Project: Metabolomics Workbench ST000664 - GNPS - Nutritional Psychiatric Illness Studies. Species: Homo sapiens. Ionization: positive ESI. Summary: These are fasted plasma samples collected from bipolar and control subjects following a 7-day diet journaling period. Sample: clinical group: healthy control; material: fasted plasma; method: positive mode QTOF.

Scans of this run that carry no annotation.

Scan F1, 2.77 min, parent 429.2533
295.193: 100; 309.211: 1; 313.204: 23; 331.221: 1; 369.229: 11; 387.241: 2; 411.245: 1; 411.349: 2; 429.250: 87

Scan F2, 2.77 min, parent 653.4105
59.062: 4; 313.207: 4; 337.022: 2; 393.089: 2; 515.387: 2; 525.170: 5; 525.192: 3; 581.211: 3; 581.237: 37; 636.287: 26; 637.299: 100; 642.126: 2

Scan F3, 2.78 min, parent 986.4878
581.243: 8; 582.237: 9; 583.248: 8; 637.300: 68; 638.306: 97; 639.307: 100; 654.329: 27; 655.328: 56; 656.334: 52; 659.276: 3; 675.267: 3; 682.355: 19; 821.420: 4; 986.497: 6

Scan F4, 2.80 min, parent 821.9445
353.267: 2; 525.171: 3; 581.238: 15; 637.302: 83; 638.303: 3; 639.306: 2; 648.292: 4; 654.329: 19; 656.807: 23; 657.296: 2; 659.282: 100; 660.276: 2; 660.303: 1; 677.289: 1

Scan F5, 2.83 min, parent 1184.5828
119.085: 3; 263.133: 2; 397.200: 5; 411.183: 2; 531.272: 100; 548.307: 8; 581.240: 2; 637.300: 18; 654.330: 9; 659.283: 9; 660.282: 3; 853.316: 4; 854.312: 12; 1184.586: 40

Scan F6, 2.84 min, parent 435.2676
104.992: 9; 137.018: 2; 301.210: 4; 301.228: 1; 353.263: 100; 375.250: 18; 417.251: 2; 435.267: 36

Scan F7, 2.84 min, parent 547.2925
217.016: 100; 219.263: 1; 235.031: 1; 353.268: 5; 429.249: 2; 487.272: 1; 488.281: 3; 547.296: 18

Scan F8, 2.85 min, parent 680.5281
239.233: 9; 240.240: 15; 313.273: 56; 314.275: 61; 315.280: 49; 331.280: 46; 332.286: 100; 333.289: 76; 348.312: 32; 349.315: 45; 350.257: 52; 350.317: 39; 515.395: 80; 663.470: 17

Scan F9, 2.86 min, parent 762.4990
295.193: 12; 313.203: 4; 369.229: 7; 387.248: 1; 430.257: 1; 431.254: 2; 432.225: 64; 450.235: 2; 625.467: 3; 626.470: 2; 699.512: 3; 700.511: 7; 702.502: 1; 762.498: 100

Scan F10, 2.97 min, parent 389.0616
116.968: 29; 134.979: 4; 152.990: 2; 195.036: 100; 329.005: 2; 371.055: 19; 389.066: 7

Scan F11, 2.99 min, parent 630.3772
83.087: 2; 100.114: 14; 119.086: 12; 235.151: 2; 263.130: 6; 321.222: 2; 355.072: 2; 397.201: 9; 411.178: 4; 519.002: 2; 527.254: 3; 531.271: 59; 567.406: 2; 630.379: 100

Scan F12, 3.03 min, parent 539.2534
104.109: 7; 107.049: 4; 131.086: 8; 159.081: 31; 175.015: 11; 184.075: 26; 185.078: 6; 231.079: 8; 356.332: 3; 477.255: 4; 483.187: 18; 521.375: 18; 522.423: 7; 539.254: 100

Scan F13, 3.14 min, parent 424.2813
89.056: 8; 96.994: 8; 133.086: 14; 149.021: 12; 177.119: 5; 237.150: 52; 239.149: 44; 266.147: 4; 266.156: 12; 310.139: 4; 323.243: 9; 407.336: 55; 422.268: 27; 424.281: 100

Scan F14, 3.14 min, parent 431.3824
116.966: 10; 173.130: 7; 191.142: 5; 195.037: 32; 209.154: 6; 209.176: 5; 226.183: 5; 227.185: 7; 228.193: 17; 237.083: 40; 244.189: 22; 244.204: 5; 321.202: 8; 431.381: 100

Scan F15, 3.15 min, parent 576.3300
119.087: 32; 133.066: 11; 135.081: 2; 235.144: 4; 263.125: 6; 397.200: 16; 411.174: 1; 411.186: 4; 496.414: 2; 531.268: 100; 558.446: 7; 576.333: 37

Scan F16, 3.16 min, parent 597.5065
59.063: 17; 165.090: 29; 195.041: 14; 317.263: 18; 404.360: 36; 429.368: 17; 526.464: 12; 544.367: 12; 544.474: 35; 562.486: 100; 579.489: 40; 580.409: 16; 580.508: 12; 597.500: 38

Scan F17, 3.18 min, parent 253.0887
59.062: 36; 88.938: 2; 114.952: 2; 116.968: 59; 134.980: 5; 152.991: 3; 195.036: 100; 253.088: 10

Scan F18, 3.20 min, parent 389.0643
116.967: 23; 134.977: 4; 152.988: 3; 195.036: 100; 353.052: 1; 371.055: 18; 389.064: 7

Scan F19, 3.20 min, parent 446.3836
59.062: 64; 60.062: 24; 195.036: 6; 309.208: 80; 327.222: 12; 383.247: 13; 387.358: 13; 411.310: 9; 429.392: 5; 430.097: 27; 446.377: 100

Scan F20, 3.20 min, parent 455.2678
232.978: 6; 261.106: 9; 321.208: 100; 321.234: 2; 335.053: 5; 339.222: 34; 395.238: 36; 397.310: 2; 455.268: 81

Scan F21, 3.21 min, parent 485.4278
59.061: 3; 83.087: 6; 100.111: 100; 295.197: 18; 323.226: 6; 367.269: 14; 427.016: 15

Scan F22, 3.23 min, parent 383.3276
81.069: 2; 135.116: 1; 157.101: 2; 197.129: 2; 256.998: 1; 309.207: 6; 322.997: 2; 323.223: 100; 324.228: 2; 324.317: 1; 327.229: 3; 341.237: 21; 365.316: 2; 383.328: 86

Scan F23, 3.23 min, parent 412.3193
89.062: 13; 107.071: 11; 217.019: 97; 218.023: 90; 232.985: 28; 275.257: 100; 292.019: 5; 293.003: 30; 311.020: 7; 330.245: 10; 352.041: 11; 352.316: 13; 395.290: 6; 395.302: 21

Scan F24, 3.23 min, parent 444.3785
59.063: 72; 100.112: 7; 250.178: 5; 309.213: 7; 310.214: 22; 323.227: 10; 324.233: 30; 328.216: 6; 341.234: 5; 342.240: 9; 383.258: 6; 384.247: 5; 384.271: 5; 444.376: 100

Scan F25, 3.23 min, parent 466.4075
133.086: 11; 177.111: 9; 294.313: 13; 299.296: 10; 312.330: 17; 324.226: 13; 406.225: 28; 406.248: 28; 431.278: 37; 431.346: 15; 448.312: 12; 449.293: 12; 449.344: 27; 449.379: 100

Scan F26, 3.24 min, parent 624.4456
139.148: 1; 141.019: 1; 165.090: 38; 195.033: 2; 369.135: 4; 429.380: 1; 431.385: 100; 564.203: 5; 607.402: 7; 607.437: 5; 624.441: 69

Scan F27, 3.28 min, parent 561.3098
217.017: 100; 367.282: 11; 501.272: 1; 561.310: 26

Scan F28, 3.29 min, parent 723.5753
195.033: 2; 327.281: 1; 367.281: 52; 379.280: 100; 622.458: 2; 663.354: 2; 663.434: 3; 663.476: 1; 663.505: 1

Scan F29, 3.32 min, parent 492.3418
59.063: 1; 86.101: 1; 251.043: 5; 307.107: 8; 363.169: 14; 383.029: 3; 383.061: 2; 419.232: 14; 433.262: 1; 433.278: 4; 475.200: 1; 475.297: 14; 475.327: 1; 492.344: 100

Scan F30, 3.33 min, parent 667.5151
309.209: 13; 323.225: 36; 327.218: 5; 341.238: 8; 370.357: 3; 383.249: 3; 473.356: 3; 607.494: 18; 625.487: 1; 625.518: 1; 650.254: 1; 667.513: 100

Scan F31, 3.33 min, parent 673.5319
195.037: 2; 253.088: 3; 329.242: 100; 329.330: 1; 367.281: 19; 389.252: 1; 389.272: 2; 460.295: 1; 560.033: 3; 613.498: 3; 631.504: 2; 638.193: 1; 673.531: 57

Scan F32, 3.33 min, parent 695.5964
59.062: 5; 217.016: 14; 310.314: 4; 329.241: 2; 350.301: 25; 351.309: 100; 367.285: 3; 368.284: 7; 389.252: 2; 411.048: 25; 580.505: 2; 580.533: 22; 635.451: 5; 695.598: 33

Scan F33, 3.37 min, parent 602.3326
81.019: 6; 206.152: 7; 217.018: 78; 220.165: 5; 221.174: 56; 222.181: 6; 249.169: 4; 250.178: 56; 266.172: 23; 294.166: 6; 362.301: 20; 408.308: 100; 415.202: 5; 602.337: 75

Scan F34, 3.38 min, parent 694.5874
309.135: 3; 350.302: 55; 367.275: 7; 367.300: 5; 407.256: 8; 500.371: 2; 579.535: 100; 645.429: 7; 694.584: 10

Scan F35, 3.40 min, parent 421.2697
112.999: 29; 169.026: 100; 256.988: 7; 257.004: 2; 338.975: 8; 421.267: 77

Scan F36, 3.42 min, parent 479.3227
59.063: 43; 195.038: 16; 309.211: 19; 314.995: 4; 323.222: 8; 479.319: 100

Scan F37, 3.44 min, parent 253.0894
59.063: 39; 88.937: 3; 114.951: 2; 116.968: 66; 134.978: 6; 152.988: 3; 195.035: 100; 253.089: 10

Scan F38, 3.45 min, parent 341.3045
59.064: 36; 152.062: 7; 165.069: 9; 167.084: 4; 171.055: 4; 182.076: 5; 228.096: 5; 229.042: 9; 259.065: 7; 265.058: 9; 296.296: 21; 323.210: 7; 323.237: 5; 341.303: 100

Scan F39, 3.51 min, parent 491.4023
59.064: 38; 195.029: 6; 323.100: 8; 348.956: 6; 379.160: 7; 409.271: 6; 409.300: 6; 430.987: 5; 431.180: 9; 431.244: 23; 432.277: 4; 435.228: 5; 474.369: 5; 491.402: 100

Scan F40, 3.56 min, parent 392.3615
57.075: 5; 59.062: 54; 113.061: 5; 113.134: 5; 121.027: 5; 149.023: 100; 150.028: 52; 163.071: 4; 167.035: 11; 168.036: 8; 256.268: 4; 279.155: 6; 280.165: 7; 392.359: 30

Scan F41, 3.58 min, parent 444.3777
59.063: 55; 100.110: 2; 121.065: 2; 178.019: 2; 195.034: 4; 250.176: 2; 299.176: 2; 323.218: 2; 324.225: 6; 341.312: 2; 384.267: 4; 399.254: 5; 427.313: 2; 444.375: 100

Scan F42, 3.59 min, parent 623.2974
59.062: 13; 193.025: 2; 195.033: 3; 237.083: 1; 371.051: 19; 405.245: 1; 423.285: 1; 429.221: 1; 429.265: 2; 543.428: 2; 561.274: 5; 563.260: 2; 565.081: 1; 623.298: 100

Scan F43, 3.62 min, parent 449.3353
59.063: 100; 116.966: 6; 129.052: 14; 153.125: 12; 195.037: 16; 254.996: 10; 279.234: 26; 341.304: 15; 342.306: 53; 367.283: 6; 396.319: 22; 414.329: 54; 431.014: 28; 432.340: 66

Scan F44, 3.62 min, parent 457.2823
195.035: 1; 232.978: 2; 314.983: 2; 323.225: 100; 341.234: 19; 379.248: 2; 396.988: 5; 397.262: 15; 457.281: 91

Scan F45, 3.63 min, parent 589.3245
59.063: 16; 100.117: 1; 195.035: 1; 196.042: 1; 201.043: 6; 219.049: 1; 395.071: 13; 395.239: 1; 508.992: 1; 531.263: 2; 587.450: 1; 589.322: 100

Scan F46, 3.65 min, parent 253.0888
59.063: 38; 88.938: 2; 114.952: 2; 116.968: 63; 134.978: 5; 152.990: 2; 195.035: 100; 253.087: 12

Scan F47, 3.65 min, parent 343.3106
58.077: 4; 85.103: 3; 149.110: 4; 163.077: 24; 239.000: 27; 240.235: 52; 343.311: 100

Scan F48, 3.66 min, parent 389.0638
116.968: 28; 134.978: 4; 152.989: 1; 195.036: 100; 329.005: 1; 371.052: 25; 389.062: 7

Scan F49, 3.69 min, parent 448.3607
57.038: 4; 57.071: 2; 71.088: 2; 129.054: 14; 147.061: 3; 195.032: 3; 196.039: 5; 341.305: 80; 372.065: 3; 383.316: 8; 395.317: 23; 413.327: 100; 431.334: 58; 448.360: 51

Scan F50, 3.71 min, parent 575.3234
217.018: 100; 279.227: 2; 381.294: 13; 457.285: 4; 540.454: 2; 558.449: 4; 575.325: 36

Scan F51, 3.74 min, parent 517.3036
323.223: 55; 341.234: 13; 397.261: 9; 457.281: 100; 475.306: 3; 476.262: 2; 517.301: 2

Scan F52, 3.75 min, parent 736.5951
267.267: 10; 268.271: 9; 341.303: 43; 342.307: 51; 343.311: 30; 359.315: 51; 360.318: 75; 361.321: 47; 376.340: 24; 377.344: 44; 378.289: 95; 378.348: 26; 557.441: 100; 736.594: 14

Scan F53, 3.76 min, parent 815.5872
323.225: 22; 341.237: 5; 397.260: 10; 415.269: 6; 457.282: 100; 475.289: 3; 489.307: 2; 663.521: 9; 681.530: 11; 755.566: 39; 815.586: 98

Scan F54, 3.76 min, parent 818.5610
323.225: 15; 341.236: 3; 397.261: 7; 415.270: 2; 459.287: 1; 460.257: 69; 478.268: 3; 663.517: 2; 681.531: 3; 755.566: 4; 756.573: 3; 818.561: 100

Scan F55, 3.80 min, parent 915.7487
378.289: 48; 378.794: 2; 481.190: 1; 557.442: 100; 557.945: 4; 736.596: 32; 737.100: 1; 855.493: 4; 915.744: 2

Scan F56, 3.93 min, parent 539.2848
59.063: 6; 104.108: 6; 184.074: 3; 195.033: 2; 213.005: 4; 371.051: 3; 381.285: 2; 405.226: 15; 423.240: 2; 465.223: 2; 479.264: 100; 497.285: 3; 537.640: 2; 539.282: 33

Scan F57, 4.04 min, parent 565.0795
104.107: 1; 116.968: 2; 184.071: 1; 195.036: 25; 268.947: 1; 295.007: 1; 310.993: 5; 329.007: 13; 353.042: 4; 371.053: 100; 529.887: 1; 565.083: 12

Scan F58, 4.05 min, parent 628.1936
207.030: 5; 223.063: 24; 241.073: 5; 266.998: 14; 281.050: 22; 297.084: 9; 341.015: 16; 355.068: 89; 371.099: 100; 429.086: 14; 445.118: 26; 593.157: 11; 611.155: 6; 628.192: 61

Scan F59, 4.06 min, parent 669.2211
59.063: 100; 195.031: 11; 323.220: 14; 609.160: 19; 651.259: 10

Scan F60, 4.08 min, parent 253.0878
59.063: 44; 88.939: 2; 114.953: 2; 116.969: 66; 134.979: 6; 152.989: 2; 195.036: 100; 253.089: 11

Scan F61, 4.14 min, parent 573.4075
59.062: 9; 116.972: 2; 133.094: 2; 133.105: 1; 161.132: 14; 195.043: 6; 263.133: 4; 397.203: 2; 411.177: 2; 460.264: 1; 513.325: 3; 573.411: 100

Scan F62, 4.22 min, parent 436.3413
149.022: 61; 167.031: 15; 192.129: 5; 248.198: 5; 249.206: 14; 261.147: 9; 275.162: 6; 278.210: 16; 279.160: 13; 294.207: 9; 390.323: 4; 391.284: 67; 419.306: 9; 436.339: 100

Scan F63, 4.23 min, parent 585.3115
116.969: 6; 134.977: 1; 195.035: 100; 371.235: 1; 372.220: 2; 465.364: 1; 525.273: 1; 567.424: 2; 585.309: 18

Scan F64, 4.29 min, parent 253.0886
59.063: 42; 88.937: 2; 114.953: 2; 116.969: 61; 134.978: 5; 152.990: 2; 194.968: 1; 195.036: 100; 253.086: 12

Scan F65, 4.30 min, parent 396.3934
55.060: 5; 57.075: 5; 59.063: 99; 71.089: 7; 101.061: 7; 113.131: 7; 119.061: 2; 149.024: 90; 249.076: 5; 261.141: 19; 319.304: 4; 379.203: 56; 379.309: 7; 396.394: 100

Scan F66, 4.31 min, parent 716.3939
119.088: 15; 119.097: 3; 177.109: 2; 199.111: 1; 247.048: 1; 358.318: 12; 413.211: 5; 431.227: 20; 545.290: 6; 563.269: 6; 563.292: 6; 565.292: 32; 699.372: 100; 716.403: 58

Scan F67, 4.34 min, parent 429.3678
59.062: 71; 165.086: 7; 165.096: 10; 191.113: 2; 195.033: 5; 195.051: 2; 268.256: 3; 295.190: 3; 371.052: 26; 371.065: 4; 383.309: 4; 383.336: 11; 385.018: 2; 429.370: 100

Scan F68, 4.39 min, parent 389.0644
116.968: 28; 134.979: 3; 152.988: 2; 195.036: 100; 371.054: 20; 372.314: 1; 389.062: 6

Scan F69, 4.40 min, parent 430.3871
98.096: 1; 138.127: 1; 156.137: 4; 174.148: 13; 297.277: 13; 412.376: 2; 413.341: 1; 430.386: 100

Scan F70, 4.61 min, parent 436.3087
97.077: 1; 98.975: 1; 149.021: 2; 153.054: 2; 154.059: 1; 167.024: 1; 253.148: 1; 338.242: 1; 372.252: 1; 374.270: 6; 376.286: 49; 394.296: 10; 418.325: 2; 436.306: 100

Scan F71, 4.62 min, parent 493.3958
59.062: 24; 131.087: 9; 159.073: 21; 195.066: 9; 204.982: 11; 223.050: 100; 225.066: 14; 238.993: 23; 287.036: 29; 305.038: 8; 433.020: 10; 440.285: 20; 476.301: 58; 493.401: 14

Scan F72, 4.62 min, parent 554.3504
217.017: 100; 281.042: 1; 355.066: 4; 360.325: 5; 371.105: 3; 376.289: 2; 436.316: 2; 554.347: 27

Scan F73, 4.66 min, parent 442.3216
59.066: 1; 104.993: 17; 319.893: 2; 322.216: 2; 324.224: 1; 327.291: 5; 360.322: 100; 407.250: 2; 425.256: 2; 425.336: 4

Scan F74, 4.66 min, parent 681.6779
343.346: 2; 344.349: 100; 621.313: 1; 664.448: 2; 681.682: 25

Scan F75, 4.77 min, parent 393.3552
128.953: 2; 149.022: 8; 150.026: 11; 151.018: 1; 151.029: 5; 169.042: 3; 393.351: 100

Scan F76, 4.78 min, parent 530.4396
85.103: 1; 109.103: 2; 123.117: 2; 155.108: 6; 229.141: 12; 341.307: 21; 495.346: 1; 495.401: 100; 495.478: 3; 513.413: 1; 530.435: 16

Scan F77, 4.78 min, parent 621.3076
215.143: 3; 223.052: 11; 241.061: 2; 243.174: 1; 271.205: 8; 279.114: 11; 297.125: 2; 335.176: 11; 397.058: 4; 433.150: 4; 453.120: 18; 509.182: 53; 565.243: 35; 621.305: 100

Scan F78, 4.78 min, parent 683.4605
59.063: 5; 336.178: 5; 337.185: 6; 453.114: 5; 509.170: 6; 509.190: 6; 510.192: 17; 511.180: 17; 566.257: 7; 567.252: 23; 621.296: 9; 622.312: 20; 623.315: 100; 683.460: 40

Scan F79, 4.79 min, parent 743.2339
59.062: 11; 59.071: 2; 122.082: 22; 123.084: 4; 123.092: 4; 123.103: 1; 184.071: 5; 379.282: 3; 622.307: 6; 643.263: 6; 661.273: 4; 743.236: 100

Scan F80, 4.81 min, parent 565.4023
175.018: 2; 205.039: 2; 215.142: 5; 223.050: 25; 241.061: 4; 271.204: 7; 279.114: 14; 297.123: 4; 335.177: 9; 397.059: 7; 413.322: 7; 431.336: 8; 453.118: 24; 509.183: 100

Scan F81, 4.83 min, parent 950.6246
259.169: 6; 565.248: 4; 599.351: 5; 621.308: 65; 638.334: 18; 638.356: 3; 691.341: 4; 709.352: 11; 709.377: 5; 765.405: 9; 765.429: 9; 803.474: 6; 821.478: 17; 950.628: 100

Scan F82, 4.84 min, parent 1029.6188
409.324: 2; 409.342: 1; 565.237: 1; 621.308: 7; 622.313: 10; 638.330: 2; 639.337: 4; 643.286: 100; 1029.627: 37

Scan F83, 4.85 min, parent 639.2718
223.052: 5; 272.208: 4; 279.114: 5; 280.117: 4; 335.176: 6; 336.180: 7; 453.120: 7; 454.124: 10; 509.182: 17; 510.185: 33; 565.244: 7; 566.247: 35; 621.307: 8; 622.308: 100

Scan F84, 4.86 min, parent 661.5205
125.000: 1; 184.073: 52; 643.513: 1; 659.414: 1; 661.523: 100

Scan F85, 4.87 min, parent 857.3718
116.968: 3; 195.036: 24; 237.083: 100; 622.305: 2; 643.283: 2; 797.458: 2; 857.378: 45

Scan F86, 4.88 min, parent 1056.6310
419.313: 2; 509.182: 5; 565.244: 7; 621.307: 100; 638.333: 35; 666.370: 1; 719.262: 1; 1056.635: 12

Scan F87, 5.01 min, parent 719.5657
125.001: 1; 184.073: 43; 437.314: 1; 447.331: 1; 451.335: 1; 465.343: 22; 659.246: 1; 659.354: 1; 701.554: 7; 719.563: 100

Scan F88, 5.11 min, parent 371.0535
59.063: 39; 116.969: 32; 129.055: 5; 178.041: 3; 195.036: 81; 232.981: 8; 268.260: 16; 268.952: 9; 293.009: 11; 310.997: 20; 329.002: 13; 353.037: 6; 354.382: 11; 371.053: 100

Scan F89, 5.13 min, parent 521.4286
59.062: 25; 116.967: 1; 147.022: 1; 165.031: 1; 165.085: 2; 184.074: 2; 195.038: 5; 361.103: 1; 417.159: 8; 445.382: 3; 503.385: 1; 503.406: 2; 504.448: 1; 521.427: 100

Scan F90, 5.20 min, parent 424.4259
59.063: 83; 133.089: 4; 149.028: 2; 177.115: 2; 239.152: 9; 364.197: 2; 364.214: 2; 366.368: 9; 407.285: 1; 407.337: 8; 424.425: 100

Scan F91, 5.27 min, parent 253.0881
59.063: 50; 88.938: 3; 92.932: 1; 114.952: 2; 116.968: 66; 134.978: 5; 152.990: 3; 177.024: 1; 195.037: 100; 253.090: 11
